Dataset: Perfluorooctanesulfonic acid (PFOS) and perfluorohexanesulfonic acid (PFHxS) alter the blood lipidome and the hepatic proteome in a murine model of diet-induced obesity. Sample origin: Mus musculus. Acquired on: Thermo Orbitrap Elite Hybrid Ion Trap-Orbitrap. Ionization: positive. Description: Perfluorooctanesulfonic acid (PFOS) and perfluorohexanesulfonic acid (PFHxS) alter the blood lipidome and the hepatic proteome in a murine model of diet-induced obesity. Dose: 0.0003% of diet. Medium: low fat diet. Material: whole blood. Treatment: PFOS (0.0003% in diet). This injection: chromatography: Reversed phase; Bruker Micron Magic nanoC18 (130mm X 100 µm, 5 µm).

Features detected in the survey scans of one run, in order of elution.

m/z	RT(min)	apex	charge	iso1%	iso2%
578.851	2.92	9.9e2	-	-	-
546.915	2.92	9.8e2	-	-	-
552.783	2.92	9.7e2	-	-	-
500.874	2.92	9.5e2	-	-	-
447.346	2.92	9.2e2	-	-	-
592.866	2.92	8.8e2	-	-	-
368.874	2.92	7.6e2	-	-	-
504.868	2.97	2.0e3	-	-	-
490.853	2.97	1.7e3	-	-	-
486.858	2.97	1.1e3	-	-	-
778.231	2.97	1.1e3	-	-	-
473.599	2.97	8.2e2	-	-	-
708.169	2.97	7.7e2	-	-	-
1078.262	3.01	2.6e3	1	64	50
547.118	3.01	2.5e3	2	93	-
930.225	3.01	1.6e3	-	-	-
658.145	3.01	1.4e3	2	123	-
370.113	3.01	1.3e3	-	-	-
855.206	3.01	1.2e3	1	66	-
394.904	3.01	1.1e3	-	-	-
526.990	3.01	9.6e2	-	-	-
518.884	3.01	9.6e2	-	-	-
363.140	3.01	9.4e2	-	-	-
516.946	3.01	9.2e2	-	-	-
564.835	3.01	8.9e2	-	-	-
987.211	3.01	8.1e2	-	-	-
546.825	3.01	7.7e2	-	-	-
430.913	3.05	3.4e3	-	-	-
1260.326	3.05	3.2e3	-	-	-
1001.286	3.05	3.1e3	1	50	21
560.871	3.05	2.9e3	-	-	-
424.897	3.05	2.8e3	-	-	-
585.126	3.05	2.7e3	2	55	-
621.136	3.05	2.4e3	2	108	-
776.232	3.05	2.2e3	-	-	-
1077.262	3.05	2.1e3	-	-	-
1151.280	3.05	2.1e3	1	107	94
839.175	3.05	2.0e3	1	57	47
1189.305	3.05	1.9e3	-	-	-
929.224	3.05	1.6e3	-	-	-
696.846	3.05	1.6e3	-	-	-
460.957	3.05	1.1e3	-	-	-
704.211	3.05	1.0e3	-	-	-
492.884	3.05	8.5e2	-	-	-
472.843	3.05	8.1e2	-	-	-
1146.325	3.08	1.1e4	1	98	86
1072.306	3.08	9.6e3	1	90	91
834.219	3.08	8.0e3	-	-	-
998.288	3.08	6.9e3	-	-	-
924.269	3.08	6.6e3	-	-	-
1220.344	3.08	6.2e3	-	-	-
1222.344	3.08	5.6e3	1	93	48
1294.363	3.08	4.5e3	1	106	106
982.256	3.08	4.0e3	1	80	67
1150.323	3.08	3.8e3	1	38	-
851.251	3.08	3.1e3	1	78	35
837.217	3.08	2.3e3	1	47	-
927.267	3.08	2.2e3	1	52	-
1003.244	3.08	2.1e3	1	76	63
908.238	3.08	1.6e3	1	89	63
1056.273	3.08	1.4e3	1	93	105
703.213	3.08	1.3e3	-	-	-
1131.294	3.08	1.3e3	1	72	-
436.890	3.08	1.3e3	-	-	-
1300.319	3.08	1.3e3	-	-	-
510.108	3.08	1.2e3	2	98	-
1225.300	3.08	1.2e3	1	100	102
1130.294	3.08	1.1e3	-	-	-
1205.314	3.08	1.1e3	1	68	-
988.212	3.08	9.8e2	-	-	-
1369.382	3.08	8.9e2	1	63	-
1086.323	3.08	7.9e2	-	-	-
1160.342	3.08	7.8e2	1	87	-
1299.319	3.08	7.6e2	-	-	-
832.240	3.11	2.7e3	1	73	46
358.071	3.11	2.2e3	-	-	-
981.278	3.11	1.8e3	-	-	-
550.820	3.11	1.0e3	-	-	-
670.151	3.11	8.0e2	-	-	-
857.205	3.11	7.3e2	-	-	-
507.083	3.14	2.9e3	-	-	-
601.087	3.14	2.3e3	-	-	-
550.217	3.14	2.1e3	1	41	-
414.840	3.14	2.0e3	1	35	-
492.817	3.14	1.4e3	-	-	-
476.198	3.14	1.3e3	-	-	-
372.883	3.14	1.2e3	-	-	-
698.255	3.14	8.0e2	-	-	-
454.901	3.14	7.4e2	-	-	-
541.120	3.17	1.9e4	1	37	23
684.202	3.17	1.1e4	1	54	38
615.139	3.17	5.1e3	1	46	32
613.181	3.17	4.5e3	-	-	-
527.068	3.17	3.9e3	1	36	16
452.870	3.17	3.1e3	-	-	-
454.867	3.17	2.6e3	-	-	-
624.236	3.17	2.0e3	1	34	28
450.873	3.17	1.6e3	-	-	-
456.864	3.17	1.2e3	-	-	-
523.114	3.17	1.1e3	-	-	-
1059.275	3.17	8.9e2	-	-	-
980.277	3.24	1.9e3	-	-	-
596.132	3.24	1.9e3	-	-	-
689.158	3.24	1.7e3	1	64	-
522.113	3.24	1.7e3	-	-	-
1054.296	3.24	1.4e3	1	87	50
374.080	3.24	1.4e3	-	-	-
982.277	3.24	1.2e3	-	-	-
652.145	3.26	1.7e3	-	-	-
392.288	3.26	1.7e3	-	-	-
602.087	3.26	1.0e3	1	56	-
389.112	3.26	9.6e2	-	-	-
419.031	3.26	8.0e2	-	-	-
543.100	3.26	7.4e2	-	-	-
380.816	3.29	9.2e2	-	-	-
688.200	3.29	8.4e2	-	-	-
557.094	3.29	8.3e2	-	-	-
449.096	3.31	9.3e2	-	-	-
402.963	3.34	3.9e3	-	-	-
432.068	3.34	1.4e3	-	-	-
582.102	3.34	1.4e3	-	-	-
608.210	3.34	9.5e2	-	-	-
467.043	3.37	5.1e3	-	-	-
579.122	3.37	4.1e3	-	-	-
1185.307	3.37	3.6e3	1	115	-
461.026	3.37	2.3e3	-	-	-
436.880	3.37	1.3e3	-	-	-
725.164	3.37	8.8e2	1	63	58
1037.269	3.39	7.0e3	1	93	-
1111.288	3.39	6.8e3	1	97	103
964.251	3.39	6.0e3	1	75	40
963.251	3.39	5.9e3	-	-	-
889.232	3.39	5.1e3	1	80	63
1040.268	3.39	4.0e3	1	47	28
815.213	3.39	3.9e3	1	80	61
741.195	3.39	3.9e3	1	66	45
1261.324	3.39	3.6e3	1	78	47
1259.326	3.39	2.9e3	-	-	-
521.119	3.39	1.7e3	-	-	-
595.137	3.39	1.2e3	-	-	-
1190.304	3.39	1.0e3	-	-	-
535.188	3.39	7.5e2	-	-	-
358.049	3.43	8.1e2	-	-	-
370.122	3.43	8.0e2	-	-	-
505.152	3.43	8.0e2	-	-	-
392.288	3.48	1.2e3	-	-	-
534.191	3.48	7.1e2	-	-	-
400.968	3.52	3.1e3	-	-	-
378.939	3.52	1.8e3	-	-	-
397.095	3.52	1.6e3	-	-	-
850.251	3.54	1.5e3	-	-	-
980.278	3.59	1.2e3	-	-	-
529.073	3.59	9.3e2	-	-	-
690.159	3.59	9.1e2	-	-	-
1054.297	3.59	8.7e2	1	86	-
981.278	3.61	1.4e3	1	42	-
852.249	3.61	1.3e3	-	-	-
376.820	3.68	2.7e3	-	-	-
382.837	3.68	2.6e3	-	-	-
398.802	3.68	1.5e3	-	-	-
496.770	3.68	1.1e3	-	-	-
486.859	3.68	7.2e2	-	-	-
450.114	3.72	9.3e2	-	-	-
597.152	3.76	9.7e2	-	-	-
430.853	3.85	2.1e3	-	-	-
554.854	3.85	1.1e3	-	-	-
376.259	3.87	9.7e3	-	-	-
424.897	3.87	3.9e3	-	-	-
384.910	3.87	9.6e2	-	-	-
452.862	3.87	7.2e2	-	-	-
436.890	3.89	3.0e3	1	18	-
430.913	3.89	1.9e3	-	-	-
560.871	3.89	1.8e3	-	-	-
572.865	3.89	9.9e2	-	-	-
414.828	3.89	7.2e2	-	-	-
470.873	3.92	1.1e3	-	-	-
655.122	3.92	9.2e2	-	-	-
566.828	3.92	7.8e2	-	-	-
454.901	3.94	3.4e3	-	-	-
528.069	3.94	1.0e3	-	-	-
465.083	4.06	8.8e2	-	-	-
603.084	4.08	7.7e2	-	-	-
685.203	4.10	5.6e3	-	-	-
505.087	4.19	1.2e4	-	-	-
447.123	4.19	6.6e3	-	-	-
376.820	4.19	1.4e3	-	-	-
670.174	4.21	1.4e3	-	-	-
497.831	4.21	7.5e2	-	-	-
625.236	4.24	8.9e2	-	-	-
375.101	4.24	7.5e2	-	-	-
430.888	4.27	1.8e4	1	9	84
428.891	4.27	9.0e3	1	9	-
434.882	4.27	5.8e3	-	-	-
452.870	4.27	3.6e3	-	-	-
454.867	4.27	3.0e3	-	-	-
375.053	4.27	1.9e3	-	-	-
450.873	4.27	1.8e3	-	-	-
389.251	4.27	1.7e3	-	-	-
456.865	4.27	1.6e3	-	-	-
436.879	4.27	1.2e3	-	-	-
